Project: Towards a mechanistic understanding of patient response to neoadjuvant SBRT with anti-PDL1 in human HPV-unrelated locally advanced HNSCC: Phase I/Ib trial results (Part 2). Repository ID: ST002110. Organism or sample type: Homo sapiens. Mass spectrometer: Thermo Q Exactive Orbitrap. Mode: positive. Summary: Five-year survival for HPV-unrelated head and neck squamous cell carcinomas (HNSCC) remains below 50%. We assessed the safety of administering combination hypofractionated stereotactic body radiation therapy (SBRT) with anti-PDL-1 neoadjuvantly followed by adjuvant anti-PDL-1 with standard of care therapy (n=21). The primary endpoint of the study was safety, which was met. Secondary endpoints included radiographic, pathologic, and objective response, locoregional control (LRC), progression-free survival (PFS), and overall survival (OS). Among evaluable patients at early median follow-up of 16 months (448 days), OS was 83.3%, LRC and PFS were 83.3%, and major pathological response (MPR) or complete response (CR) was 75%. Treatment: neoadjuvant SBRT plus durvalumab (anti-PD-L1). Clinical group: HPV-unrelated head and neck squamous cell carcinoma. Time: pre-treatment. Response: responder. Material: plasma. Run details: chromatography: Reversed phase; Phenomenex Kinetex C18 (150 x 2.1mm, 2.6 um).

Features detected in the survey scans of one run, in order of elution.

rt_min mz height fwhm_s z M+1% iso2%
2.15 332.068 5.3e4 2 - - -
2.15 415.032 5.0e4 2 - - -
2.15 212.201 4.9e4 2 - - -
2.16 334.066 1.6e4 1 - - -
2.17 832.581 2.0e4 2 - - -
2.17 252.909 1.5e4 16 - - -
2.17 102.947 5.6e3 4 - - -
2.18 239.117 8.3e3 2 - - -
2.20 188.007 1.1e4 7 - - -
2.20 226.011 9.2e3 5 - - -
2.21 129.957 2.9e4 3 - - -
2.21 129.958 5.0e4 10 - - -
2.21 148.987 3.8e4 13 - - -
2.21 186.008 2.9e4 5 - - -
2.21 145.127 2.5e4 4 - - -
2.21 848.520 2.4e4 7 1 47 -
2.21 144.944 2.2e4 4 - - -
2.21 284.330 1.9e4 7 - - -
2.21 145.021 1.9e4 7 - - -
2.21 821.493 1.9e4 11 - - -
2.21 822.502 1.7e4 8 - - -
2.21 360.362 1.7e4 1 - - -
2.21 212.969 1.5e4 3 - - -
2.21 785.651 1.5e4 2 - - -
2.21 132.003 1.4e4 4 - - -
2.21 145.070 1.2e4 3 - - -
2.21 106.951 1.2e4 4 - - -
2.21 428.373 9.9e3 2 - - -
2.22 281.164 3.0e4 3 - - -
2.24 762.590 1.6e4 2 - - -
2.24 104.952 1.4e4 9 - - -
2.25 429.372 8.8e4 2 1 33 -
2.25 430.389 2.7e4 3 - - -
2.25 145.128 1.9e4 3 - - -
2.25 832.580 1.2e4 3 - - -
2.25 447.382 1.1e4 4 - - -
2.26 144.924 2.0e4 7 - - -
2.26 145.041 1.7e4 5 - - -
2.26 171.993 1.4e4 1 - - -
2.26 811.667 8.3e3 2 - - -
2.26 145.030 2.2e4 12 - - -
2.26 254.907 1.2e4 12 - - -
2.27 113.071 1.2e5 2 - - -
2.27 97.076 2.4e4 3 - - -
2.27 90.976 6.5e4 7 - - -
2.28 145.033 2.0e4 2 - - -
2.29 88.076 1.0e4 5 - - -
2.29 104.107 9.8e3 2 - - -
2.30 171.943 1.0e5 14 - - -
2.30 173.941 5.4e4 13 - - -
2.31 131.962 5.5e4 9 - - -
2.31 833.585 1.1e4 4 - - -
2.33 147.977 3.3e5 17 - - -
2.33 90.977 6.4e4 2 - - -
2.33 158.964 2.8e4 11 - - -
2.33 226.951 1.9e4 7 - - -
2.33 219.872 1.7e4 11 - - -
2.33 131.956 1.6e4 16 - - -
2.33 127.953 1.1e4 9 - - -
2.33 221.870 1.7e4 7 - - -
2.33 822.501 1.6e4 2 - - -
2.33 304.300 1.4e4 9 - - -
2.33 226.012 1.4e4 2 - - -
2.34 186.008 3.0e4 4 - - -
2.34 188.007 2.2e4 3 - - -
2.34 107.966 1.3e4 9 - - -
2.34 233.914 1.1e4 2 - - -
2.36 106.957 3.4e4 19 - - -
2.36 145.033 3.4e4 5 - - -
2.36 148.981 2.2e4 13 - - -
2.37 90.977 8.7e4 11 - - -
2.37 144.934 4.0e4 2 - - -
2.37 144.931 2.9e4 11 - - -
2.37 145.023 2.6e4 3 - - -
2.37 171.993 1.8e4 6 - - -
2.37 104.952 1.8e4 4 - - -
2.40 502.292 5.4e4 3 1 24 -
2.40 132.003 2.6e4 6 - - -
2.40 145.128 2.2e4 3 - - -
2.40 144.931 1.9e4 4 - - -
2.40 158.964 1.7e4 3 - - -
2.40 106.950 1.4e4 5 - - -
2.40 138.906 1.3e4 3 - - -
2.40 813.682 1.2e4 3 - - -
2.41 111.020 4.0e4 9 - - -
2.42 524.274 1.9e4 3 - - -
2.42 725.556 1.9e4 30 - - -
2.42 768.588 1.6e4 5 - - -
2.42 510.354 1.2e4 6 - - -
2.43 806.566 1.9e4 8 - - -
2.43 145.035 1.3e4 5 - - -
2.43 327.250 1.2e4 1 - - -
2.44 729.589 8.5e3 3 - - -
2.44 258.279 5.9e3 3 - - -
2.47 113.017 6.5e3 8 - - -
2.47 123.971 1.5e4 8 - - -
2.47 140.904 5.0e3 4 - - -
2.48 89.068 5.8e4 11 - - -
2.48 131.533 3.9e4 4 - - -
2.48 809.585 3.0e4 8 - - -
2.48 104.107 1.9e4 3 - - -
2.48 522.256 9.8e3 7 - - -
2.48 84.057 9.7e3 6 - - -
2.48 522.354 9.3e3 5 - - -
2.48 838.509 9.0e3 9 - - -
2.48 145.040 8.0e3 6 - - -
2.48 340.348 7.8e3 2 - - -
2.48 136.022 6.8e3 2 - - -
2.48 532.336 6.0e3 5 - - -
2.48 148.993 5.8e3 4 - - -
2.49 848.522 7.4e3 8 - - -
2.49 203.933 7.4e3 7 - - -
2.49 764.521 7.2e3 14 - - -
2.49 140.068 6.5e3 9 - - -
2.50 338.341 2.2e5 4 1 27 -
2.50 148.987 1.2e4 9 - - -
2.50 796.077 5.5e3 3 - - -
2.51 478.292 1.2e5 6 1 27 -
2.51 542.323 1.2e4 6 - - -
2.51 824.552 3.9e3 2 - - -
2.53 81.045 5.4e4 1 - - -
2.53 500.274 3.7e4 6 1 31 -
2.53 726.560 9.1e3 3 - - -
2.53 822.502 6.7e3 5 - - -
2.53 543.327 5.1e3 4 - - -
2.53 821.495 4.9e3 3 - - -
2.53 564.305 4.9e3 3 - - -
2.54 131.533 4.5e4 4 - - -
2.54 113.071 4.0e4 2 - - -
2.54 637.305 1.7e4 1 - - -
2.54 140.904 4.6e3 3 - - -
2.55 780.550 7.0e4 12 1 49 -
2.55 496.339 1.5e4 12 - - -
2.55 812.671 9.7e3 2 - - -
2.55 742.573 9.0e3 21 - - -
2.55 735.572 9.0e3 3 - - -
2.55 84.057 8.4e3 3 - - -
2.55 866.539 8.1e3 6 1 62 -
2.55 795.573 7.4e3 3 - - -
2.55 773.588 3.9e3 3 - - -
2.55 751.572 3.0e3 3 - - -
2.56 770.566 7.2e3 2 2 70 -
2.56 148.981 5.6e3 8 - - -
2.56 145.034 4.8e3 6 - - -
2.56 835.602 4.7e3 7 - - -
2.56 290.074 4.2e3 4 - - -
2.56 111.522 7.3e3 6 - - -
2.57 732.552 4.0e3 4 - - -
2.58 90.507 6.5e3 11 - - -
2.58 145.127 5.1e3 9 - - -
2.58 807.634 3.7e3 26 - - -
2.58 765.525 3.6e3 6 - - -
2.59 81.045 9.2e4 2 - - -
2.59 113.071 6.7e4 2 - - -
2.59 95.060 2.8e4 2 - - -
2.59 76.039 5.7e3 6 - - -
2.59 139.915 1.3e4 4 - - -
2.59 104.107 1.2e4 2 - - -
2.59 84.057 9.5e3 4 - - -
2.59 132.035 9.1e3 7 - - -
2.59 740.521 4.5e3 4 - - -
2.59 198.862 4.4e3 7 - - -
2.59 784.076 4.3e3 10 - - -
2.59 145.040 3.7e3 4 - - -
2.59 103.050 3.4e3 8 - - -
2.59 119.089 3.0e3 13 - - -
2.60 524.370 4.3e4 15 1 28 -
2.60 468.308 1.5e4 2 1 18 -
2.60 546.352 1.2e4 13 - - -
2.60 133.960 7.0e3 7 - - -
2.60 822.504 6.1e3 3 - - -
2.60 140.904 5.4e3 12 - - -
2.60 224.988 4.5e3 6 - - -
2.60 140.991 4.2e3 23 - - -
2.60 135.003 3.9e3 8 - - -
2.60 196.865 3.5e3 11 - - -
2.60 706.588 3.0e3 6 - - -
2.60 102.947 1.9e3 3 - - -
2.61 336.325 5.8e3 4 - - -
2.61 147.128 3.1e3 4 - - -
2.61 783.067 2.8e3 4 - - -
2.61 490.289 2.7e3 4 - - -
2.62 504.307 5.7e3 5 - - -
2.62 258.979 2.8e3 3 - - -
2.62 600.467 5.6e3 3 - - -
2.62 454.162 3.1e3 2 - - -
2.63 144.838 5.5e3 6 - - -
2.63 112.021 4.1e3 7 - - -
2.64 138.906 1.2e4 8 - - -
2.64 556.441 8.3e3 2 - - -
2.64 833.649 3.8e3 7 - - -
2.64 146.832 2.7e3 4 - - -
2.64 757.621 2.1e3 2 - - -
2.65 512.415 1.4e4 2 - - -
2.65 468.389 1.3e4 3 - - -
2.65 352.320 7.4e3 3 - - -
2.65 787.662 4.7e3 7 - - -
2.65 140.996 3.7e3 5 - - -
2.65 816.586 3.0e3 4 - - -
2.65 112.519 2.6e3 2 - - -
2.65 526.377 2.5e3 10 - - -
2.65 216.986 2.5e3 19 - - -
2.66 96.922 9.6e3 11 - - -
2.66 120.055 4.0e3 6 - - -
2.66 547.355 3.5e3 10 - - -
2.67 324.325 1.8e5 4 1 22 3
2.67 82.945 5.0e4 13 - - -
2.67 424.363 1.6e4 2 - - -
2.67 86.096 1.4e4 7 - - -
2.67 380.336 1.4e4 3 - - -
2.67 139.915 1.4e4 3 - - -
2.67 107.967 1.4e4 5 - - -
2.67 385.291 1.2e4 2 - - -
2.67 122.924 5.7e3 6 - - -
2.67 148.935 5.7e3 7 - - -
2.67 429.318 5.7e3 4 - - -
2.67 79.990 5.3e3 4 - - -
2.67 112.896 4.1e3 3 - - -
2.67 359.239 3.3e3 4 - - -
2.67 106.001 2.7e3 12 - - -
2.67 864.523 1.9e3 6 - - -
2.67 104.107 1.5e4 3 - - -
2.67 341.266 1.2e4 2 - - -
2.67 336.310 9.9e3 3 - - -
2.67 143.974 2.1e3 3 - - -
2.67 228.232 2.0e3 6 - - -
2.67 116.143 1.7e3 3 - - -
2.68 540.305 1.3e4 5 1 23 -
2.68 796.075 6.1e3 10 - - -
2.68 756.550 6.1e3 2 - - -
2.68 746.603 4.2e3 5 - - -
2.68 815.692 4.2e3 25 - - -
2.68 145.034 3.6e3 4 - - -
2.68 112.519 3.3e3 6 - - -
2.68 109.076 2.9e3 5 - - -
2.68 748.526 2.9e3 4 - - -
2.68 798.091 2.8e3 6 - - -
2.68 85.067 2.2e3 6 - - -
2.68 159.076 2.1e3 5 - - -
2.68 130.522 2.0e3 12 - - -
2.69 81.045 6.1e4 2 - - -
2.69 518.323 3.7e4 6 1 30 -
2.69 90.507 6.0e3 5 - - -
2.69 127.086 3.3e3 3 - - -
2.69 834.653 2.4e3 8 - - -
2.69 218.919 2.3e3 8 - - -
2.69 767.572 2.3e3 4 - - -
2.69 227.015 2.1e3 35 - - -
2.69 799.543 1.4e3 4 - - -
2.70 822.504 3.1e3 4 - - -
2.71 389.973 2.1e3 7 - - -
2.72 798.597 3.1e3 13 - - -
2.73 141.983 2.4e4 56 - - -
2.73 839.513 4.5e3 11 - - -
2.73 842.523 3.4e3 12 - - -
2.73 530.323 3.0e3 6 - - -
2.73 130.086 2.8e3 7 - - -
2.73 783.515 2.1e3 4 - - -
2.73 566.321 1.1e4 4 - - -
2.73 497.342 4.4e3 18 - - -
2.73 614.483 3.5e3 3 - - -
2.73 188.978 3.0e3 16 - - -
2.73 98.961 2.4e3 31 - - -
2.73 225.138 2.0e3 4 - - -
2.73 79.021 1.7e3 5 - - -
2.73 125.084 1.2e3 4 - - -
2.74 544.339 3.8e4 4 1 26 -
2.74 795.068 4.6e3 11 - - -
2.74 495.327 4.0e3 7 - - -
2.74 100.011 2.7e3 9 - - -
2.74 767.069 2.7e3 4 - - -
2.74 770.061 2.6e3 5 - - -
2.74 282.168 2.4e3 5 - - -
2.74 237.020 2.2e3 20 - - -
2.74 781.618 2.0e3 14 - - -
2.76 227.010 5.7e3 28 - - -
2.76 796.616 2.8e3 15 - - -
2.76 429.372 2.2e3 6 - - -
2.77 84.064 8.7e4 6 - - -
2.77 703.574 8.5e4 12 1 41 14
2.77 223.988 4.6e4 25 - - -
2.77 311.305 4.2e4 2 - - -
2.77 184.985 3.8e4 58 1 5 39
2.77 215.983 3.0e4 35 - - -
2.77 568.339 2.9e4 4 1 42 -
2.77 731.606 2.0e4 19 - - -
2.77 734.569 1.8e4 14 - - -
2.77 174.957 1.6e4 26 - - -
2.77 217.979 1.6e4 31 - - -
2.77 482.404 1.3e4 3 1 23 -
2.77 494.323 1.2e4 5 - - -
2.77 438.378 1.2e4 4 - - -
2.77 216.981 1.2e4 26 - - -
2.77 228.007 1.1e4 42 - - -
2.77 759.635 1.1e4 4 - - -
2.77 156.991 1.0e4 21 - - -
2.77 590.321 9.5e3 4 1 25 -
2.77 132.035 8.5e3 21 - - -
2.77 840.524 7.8e3 15 - - -
2.77 184.073 7.2e3 5 - - -
2.77 176.952 6.9e3 24 - - -
2.77 717.590 5.6e3 8 - - -
2.77 258.279 5.5e3 4 - - -
2.77 133.530 5.4e3 13 - - -
2.77 172.976 5.0e3 32 - - -
2.77 753.588 4.8e3 5 - - -
2.77 140.996 4.5e3 7 - - -
2.77 133.033 4.0e3 6 - - -
2.77 112.519 3.9e3 3 - - -
2.77 195.993 3.8e3 14 - - -
2.77 810.091 3.0e3 5 - - -
2.77 135.067 2.9e3 5 - - -
2.77 221.994 2.7e3 22 - - -
2.77 733.612 2.6e3 14 - - -
2.77 368.425 2.1e3 10 - - -
2.77 282.279 2.0e3 6 - - -
2.77 772.617 2.0e3 6 - - -
2.77 381.986 1.9e3 22 - - -
2.77 233.913 1.9e3 5 - - -
2.77 542.323 1.8e3 7 - - -
2.77 143.959 1.7e3 4 - - -
2.78 760.584 2.5e5 18 1 49 12
2.78 758.569 2.2e5 26 1 49 -
2.78 786.600 2.1e5 15 1 51 22
2.78 84.081 1.8e5 11 1 6 -
2.78 81.045 1.1e5 2 1 3 -
2.78 111.020 9.6e4 41 - - -
2.78 131.533 8.1e4 30 - - -
2.78 140.082 7.5e4 3 - - -
2.78 139.988 7.2e4 58 - - -
2.78 113.071 7.1e4 3 1 4 -
2.78 784.584 7.0e4 15 1 45 -
2.78 782.566 6.1e4 34 1 53 -
2.78 808.582 5.6e4 26 - - -
2.78 111.519 5.2e4 37 - - -
2.78 118.086 4.2e4 68 - - -
2.78 181.014 3.8e4 40 - - -
2.78 112.018 3.6e4 34 - - -
2.78 99.055 3.1e4 4 - - -
2.78 132.531 3.0e4 41 - - -
2.78 100.063 2.7e4 3 - - -
2.78 226.012 2.5e4 33 - - -
2.78 98.071 2.2e4 4 - - -
2.78 813.683 2.1e4 15 1 47 -
2.78 179.093 2.0e4 3 - - -
2.78 104.107 2.0e4 3 - - -
2.78 185.983 1.8e4 49 - - -
2.78 71.060 1.7e4 4 - - -
2.78 80.049 1.6e4 7 - - -
2.78 811.666 1.5e4 12 - - -
2.78 183.010 1.4e4 34 - - -
2.78 122.071 1.2e4 4 - - -
2.78 729.590 1.1e4 15 1 52 -
2.78 140.986 1.1e4 46 - - -
2.78 72.068 1.1e4 4 - - -
2.78 136.087 1.1e4 3 - - -
2.78 836.615 1.0e4 11 1 52 -
2.78 807.570 9.9e3 9 - - -
2.78 394.352 9.7e3 4 1 33 -
2.78 138.066 9.0e3 3 - - -
2.78 111.522 8.7e3 12 - - -
2.78 163.133 8.2e3 65 - - -
2.78 794.566 7.6e3 3 - - -
2.78 346.009 7.1e3 14 - - -
2.78 117.066 7.0e3 4 - - -
2.78 570.457 6.8e3 4 - - -
2.78 82.065 6.5e3 7 - - -
2.78 110.071 6.5e3 5 - - -
2.78 219.976 6.4e3 11 - - -
2.78 90.507 5.9e3 4 - - -
2.78 354.285 5.8e3 8 - - -
2.78 120.055 5.8e3 5 - - -
2.78 835.664 5.4e3 8 1 57 -
2.78 182.022 5.0e3 7 - - -
2.78 770.601 4.9e3 4 - - -
2.78 161.082 4.6e3 5 - - -
2.78 516.306 4.6e3 4 - - -
2.78 175.954 4.2e3 33 - - -
2.78 824.554 4.1e3 10 1 54 -
2.78 75.055 4.0e3 4 - - -
2.78 798.539 3.8e3 4 - - -
2.78 743.576 3.8e3 13 - - -
2.78 732.553 3.6e3 15 1 54 -
2.78 814.628 3.6e3 23 - - -
2.78 769.559 3.5e3 8 - - -
2.78 868.541 3.1e3 3 - - -
2.78 820.620 3.1e3 9 - - -
2.78 757.621 3.1e3 17 - - -
2.78 783.068 3.1e3 11 - - -
2.78 106.950 2.8e3 5 - - -
2.78 772.076 2.7e3 18 - - -
2.78 380.256 2.6e3 8 - - -
2.78 293.097 2.5e3 11 - - -
2.78 523.358 2.3e3 6 - - -
2.78 182.962 2.3e3 16 - - -
2.78 129.066 2.2e3 3 - - -
2.78 145.031 2.1e3 9 - - -
2.78 82.052 2.0e3 4 - - -
2.78 230.005 2.0e3 7 - - -
2.78 116.143 1.9e3 3 - - -
